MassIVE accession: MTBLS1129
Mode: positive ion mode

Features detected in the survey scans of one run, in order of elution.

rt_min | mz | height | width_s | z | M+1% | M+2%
0.57 | 362.005 | 4.4e3 | 4 | - | - | -
0.57 | 96.962 | 3.6e3 | 3 | - | - | -
0.58 | 265.026 | 2.2e4 | 4 | - | - | -
0.58 | 461.270 | 4.6e3 | 2 | 1 | 24 | -
0.58 | 135.028 | 3.6e3 | 2 | - | - | -
0.59 | 265.023 | 2.2e4 | 5 | - | - | -
0.59 | 324.044 | 5.8e3 | 2 | - | - | -
0.59 | 193.002 | 1.7e4 | 4 | - | - | -
0.59 | 408.998 | 5.9e3 | 2 | - | - | -
0.60 | 205.021 | 1.5e4 | 3 | - | - | -
0.60 | 272.967 | 1.5e4 | 3 | - | - | -
0.60 | 295.064 | 1.0e4 | 3 | - | - | -
0.60 | 117.520 | 8.4e3 | 2 | - | - | -
0.60 | 374.027 | 8.0e3 | 2 | - | - | -
0.60 | 258.943 | 7.9e3 | 2 | - | - | -
0.60 | 108.513 | 6.0e3 | 2 | - | - | -
0.60 | 120.017 | 5.6e3 | 3 | - | - | -
0.60 | 237.989 | 1.9e4 | 3 | - | - | -
0.60 | 357.037 | 9.4e3 | 3 | 1 | 21 | -
0.60 | 236.970 | 6.6e3 | 1 | - | - | -
0.60 | 239.009 | 6.0e3 | 3 | - | - | -
0.60 | 206.026 | 4.3e3 | 3 | - | - | -
0.60 | 311.032 | 4.2e3 | 2 | 1 | 21 | -
0.61 | 139.987 | 5.4e3 | 23 | - | - | -
0.62 | 185.022 | 3.9e3 | 2 | - | - | -
0.63 | 96.961 | 3.6e3 | 141 | - | - | -
0.64 | 229.152 | 1.2e4 | 4 | 1 | 15 | -
0.64 | 218.977 | 4.7e3 | 2 | - | - | -
0.65 | 128.951 | 2.1e4 | 319 | - | - | -
0.65 | 276.987 | 4.6e3 | 3 | - | - | -
0.65 | 290.018 | 5.1e3 | 3 | - | - | -
0.66 | 181.059 | 8.3e3 | 3 | - | - | -
0.66 | 405.208 | 1.0e4 | 3 | 1 | 22 | -
0.66 | 282.119 | 6.0e3 | 3 | - | - | -
0.67 | 167.999 | 4.4e3 | 3 | - | - | -
0.68 | 236.992 | 2.5e4 | 3 | - | - | -
0.68 | 130.050 | 2.1e4 | 3 | - | - | -
0.68 | 136.014 | 1.4e4 | 3 | - | - | -
0.68 | 158.154 | 1.4e4 | 3 | - | - | -
0.68 | 273.038 | 5.6e3 | 4 | - | - | -
0.68 | 167.996 | 4.6e3 | 3 | - | - | -
0.68 | 202.519 | 4.0e3 | 5 | - | - | -
0.68 | 232.013 | 8.8e3 | 4 | - | - | -
0.68 | 223.032 | 4.9e3 | 3 | - | - | -
0.68 | 227.035 | 4.7e3 | 2 | - | - | -
0.68 | 84.044 | 4.3e3 | 3 | - | - | -
0.68 | 278.024 | 3.9e3 | 3 | - | - | -
0.68 | 241.156 | 3.8e3 | 3 | - | - | -
0.68 | 209.021 | 3.7e3 | 2 | - | - | -
0.72 | 165.046 | 6.4e3 | 12 | - | - | -
0.72 | 184.002 | 4.5e3 | 16 | - | - | -
0.72 | 112.978 | 4.5e3 | 11 | - | - | -
0.73 | 182.984 | 4.1e3 | 14 | - | - | -
0.73 | 316.051 | 5.5e3 | 13 | - | - | -
0.73 | 218.980 | 4.9e3 | 9 | - | - | -
0.74 | 126.989 | 4.1e3 | 6 | - | - | -
0.74 | 176.554 | 3.8e3 | 19 | - | - | -
0.74 | 232.927 | 4.1e3 | 4 | - | - | -
0.75 | 255.942 | 5.6e3 | 10 | - | - | -
0.75 | 129.979 | 3.7e3 | 4 | - | - | -
0.75 | 160.986 | 1.1e4 | 12 | - | - | -
0.76 | 255.945 | 5.8e3 | 5 | - | - | -
0.76 | 126.993 | 3.5e3 | 6 | - | - | -
0.77 | 245.032 | 9.4e3 | 3 | - | - | -
0.77 | 231.907 | 4.1e3 | 8 | - | - | -
0.78 | 236.070 | 2.1e4 | 4 | - | - | -
0.79 | 206.048 | 1.9e4 | 5 | 1 | 9 | -
0.79 | 290.945 | 5.4e3 | 12 | - | - | -
0.79 | 257.975 | 4.8e3 | 11 | - | - | -
0.80 | 236.995 | 4.7e3 | 3 | - | - | -
0.81 | 236.073 | 2.2e4 | 8 | - | - | -
0.81 | 210.019 | 4.3e3 | 6 | - | - | -
0.81 | 130.017 | 3.8e3 | 11 | - | - | -
0.81 | 145.001 | 3.7e3 | 15 | - | - | -
0.82 | 181.024 | 6.6e3 | 4 | - | - | -
0.82 | 196.985 | 4.3e3 | 6 | - | - | -
0.82 | 171.535 | 1.3e4 | 6 | - | - | -
0.82 | 203.008 | 1.3e4 | 3 | - | - | -
0.83 | 261.057 | 2.0e4 | 6 | 1 | 10 | -
0.83 | 113.034 | 1.8e4 | 6 | - | - | -
0.83 | 313.051 | 9.3e3 | 6 | 1 | 23 | -
0.83 | 255.945 | 5.5e3 | 9 | - | - | -
0.83 | 364.064 | 4.3e3 | 4 | - | - | -
0.83 | 162.529 | 1.0e4 | 6 | 2 | 11 | -
0.83 | 346.018 | 6.8e3 | 6 | - | - | -
0.83 | 192.007 | 5.3e3 | 7 | - | - | -
0.83 | 347.037 | 4.9e3 | 6 | - | - | -
0.83 | 412.981 | 3.7e3 | 6 | - | - | -
0.84 | 380.992 | 4.3e3 | 6 | - | - | -
0.84 | 232.927 | 4.1e3 | 3 | - | - | -
0.85 | 266.033 | 1.8e4 | 4 | - | - | -
0.85 | 283.024 | 7.6e3 | 2 | - | - | -
0.85 | 156.981 | 4.4e3 | 4 | - | - | -
0.86 | 91.054 | 1.7e4 | 4 | 1 | 8 | -
0.86 | 204.065 | 5.5e3 | 3 | - | - | -
0.86 | 121.064 | 4.8e3 | 4 | - | - | -
0.86 | 95.049 | 2.1e4 | 5 | 1 | 7 | -
0.86 | 220.026 | 5.7e3 | 3 | - | - | -
0.86 | 301.076 | 3.7e3 | 13 | - | - | -
0.87 | 317.996 | 5.2e3 | 5 | 1 | 15 | -
